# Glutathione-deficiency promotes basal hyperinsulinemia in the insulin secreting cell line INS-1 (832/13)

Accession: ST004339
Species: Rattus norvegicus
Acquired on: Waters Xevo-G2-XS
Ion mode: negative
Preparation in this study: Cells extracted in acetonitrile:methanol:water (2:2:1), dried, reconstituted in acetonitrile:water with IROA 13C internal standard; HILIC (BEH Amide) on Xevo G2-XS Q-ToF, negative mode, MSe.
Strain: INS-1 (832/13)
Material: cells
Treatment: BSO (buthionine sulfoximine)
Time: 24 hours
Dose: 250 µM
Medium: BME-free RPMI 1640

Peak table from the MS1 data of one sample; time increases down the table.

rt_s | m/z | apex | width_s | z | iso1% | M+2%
450 | 166.974 | 2.6e4 | 3 | - | - | -
450 | 1005.163 | 1.5e4 | 3 | 3 | 163 | -
450 | 226.942 | 1.2e4 | 2 | - | - | -
450 | 205.034 | 8.7e3 | 5 | 1 | 13 | -
450 | 244.951 | 7.7e3 | 3 | - | - | -
450 | 156.935 | 6.8e3 | 4 | - | - | -
450 | 304.114 | 6.4e3 | 3 | - | - | -
450 | 809.727 | 6.1e3 | 3 | 3 | 152 | -
451 | 145.097 | 1.1e4 | 5 | - | - | -
451 | 210.990 | 8.2e3 | 2 | - | - | -
451 | 154.974 | 2.3e4 | 3 | - | - | -
451 | 338.134 | 7.1e3 | 3 | - | - | -
451 | 217.119 | 6.7e3 | 3 | - | - | -
451 | 786.047 | 1.4e4 | 3 | 3 | 122 | -
451 | 453.074 | 5.5e3 | 3 | - | - | -
451 | 214.940 | 5.2e3 | 2 | - | - | -
452 | 1179.578 | 5.2e4 | 2 | 2 | 135 | -
452 | 203.102 | 1.2e4 | 8 | - | - | -
452 | 236.901 | 6.4e3 | 2 | - | - | -
452 | 431.141 | 5.9e3 | 3 | - | - | -
452 | 429.126 | 1.6e4 | 2 | 1 | 20 | -
452 | 606.075 | 2.4e4 | 3 | 1 | 18 | 5
452 | 234.914 | 1.1e4 | 5 | - | - | -
452 | 850.075 | 7.5e3 | 3 | 3 | 128 | -
452 | 362.119 | 7.1e3 | 2 | - | - | -
453 | 421.146 | 5.1e4 | 2 | 1 | 15 | -
453 | 380.675 | 3.5e4 | 3 | 2 | 41 | -
453 | 407.130 | 2.6e4 | 2 | - | - | -
453 | 320.657 | 9.6e3 | 3 | 2 | 42 | -
453 | 642.320 | 8.9e3 | 3 | 1 | 33 | 10
453 | 540.052 | 7.5e3 | 5 | 1 | 24 | -
453 | 236.904 | 7.1e3 | 2 | - | - | -
453 | 912.110 | 6.7e3 | 3 | 3 | 89 | -
453 | 686.103 | 5.8e3 | 3 | 1 | 30 | -
453 | 784.346 | 5.4e3 | 3 | 1 | 40 | -
453 | 438.019 | 5.3e3 | 2 | 1 | 24 | -
453 | 262.071 | 3.7e4 | 1 | 1 | 18 | -
453 | 243.061 | 2.3e4 | 3 | - | - | -
453 | 405.117 | 1.6e4 | 2 | 1 | 21 | -
453 | 244.045 | 1.4e4 | 2 | - | - | -
453 | 601.296 | 9.9e3 | 3 | 1 | 30 | -
453 | 423.126 | 6.8e3 | 3 | - | - | -
454 | 751.331 | 1.3e4 | 2 | 2 | 81 | -
454 | 318.093 | 5.8e3 | 6 | - | - | -
454 | 173.007 | 7.3e4 | 11 | 1 | 6 | -
454 | 424.138 | 1.0e4 | 5 | - | - | -
455 | 129.018 | 1.3e4 | 12 | - | - | -
455 | 112.011 | 1.1e4 | 12 | 1 | 14 | -
456 | 286.068 | 3.1e4 | 3 | 1 | 12 | -
456 | 248.973 | 8.2e3 | 29 | - | - | -
456 | 304.078 | 2.8e4 | 3 | 1 | 13 | 4
456 | 406.992 | 2.7e4 | 3 | 1 | 18 | -
456 | 229.048 | 8.8e3 | 3 | - | - | -
456 | 130.997 | 6.1e3 | 10 | - | - | -
456 | 271.104 | 5.3e3 | 3 | - | - | -
456 | 247.055 | 5.2e3 | 3 | - | - | -
456 | 191.270 | 4.0e4 | 10 | - | - | -
456 | 337.038 | 1.1e4 | 5 | - | - | -
456 | 289.113 | 9.3e3 | 3 | - | - | -
456 | 508.110 | 5.8e3 | 4 | - | - | -
456 | 507.127 | 5.7e3 | 4 | - | - | -
456 | 87.007 | 5.7e3 | 11 | - | - | -
457 | 294.993 | 2.5e4 | 11 | - | - | -
457 | 296.983 | 1.2e4 | 7 | 1 | 8 | -
458 | 665.293 | 1.0e4 | 3 | 2 | 59 | -
458 | 196.975 | 6.8e4 | 2 | 1 | 4 | -
458 | 152.984 | 1.3e4 | 2 | - | - | -
458 | 441.032 | 1.3e4 | 4 | 1 | 19 | -
458 | 384.985 | 3.7e4 | 3 | 1 | 8 | -
458 | 403.362 | 3.3e4 | 2 | - | - | -
458 | 424.975 | 1.1e4 | 2 | - | - | -
458 | 518.983 | 9.9e3 | 5 | 1 | 15 | -
458 | 480.972 | 8.7e3 | 3 | 1 | 18 | -
458 | 308.977 | 8.4e3 | 4 | - | - | -
458 | 404.309 | 5.7e3 | 2 | - | - | -
459 | 323.028 | 6.0e3 | 8 | 1 | 15 | -
460 | 667.825 | 1.4e4 | 3 | 2 | 47 | -
460 | 667.572 | 1.1e4 | 2 | 2 | 112 | -
460 | 248.970 | 7.8e3 | 8 | - | - | -
460 | 707.823 | 7.5e3 | 5 | 2 | 64 | -
460 | 620.053 | 2.2e4 | 3 | 1 | 19 | -
461 | 304.077 | 8.4e3 | 3 | 1 | 17 | -
462 | 1008.486 | 1.9e4 | 2 | 2 | 109 | -
462 | 913.914 | 1.9e4 | 2 | 2 | 92 | -
462 | 340.020 | 8.5e3 | 2 | - | - | -
462 | 237.090 | 7.8e3 | 8 | - | - | -
462 | 1059.183 | 5.9e3 | 3 | 3 | 164 | -
462 | 762.364 | 7.5e3 | 3 | 1 | 43 | 14
462 | 259.020 | 6.7e3 | 2 | - | - | -
462 | 415.112 | 5.4e3 | 3 | - | - | -
463 | 417.013 | 8.9e3 | 2 | 1 | 11 | -
463 | 640.140 | 6.3e4 | 2 | 1 | 19 | 9
463 | 604.071 | 2.8e4 | 2 | 1 | 19 | -
463 | 401.014 | 1.7e4 | 5 | - | - | -
463 | 491.091 | 5.3e3 | 3 | - | - | -
463 | 489.991 | 2.1e4 | 4 | - | - | -
463 | 236.901 | 9.7e3 | 3 | - | - | -
463 | 563.123 | 5.0e4 | 2 | 1 | 19 | 11
463 | 527.117 | 2.2e4 | 2 | 1 | 21 | 11
463 | 234.914 | 1.5e4 | 6 | - | - | -
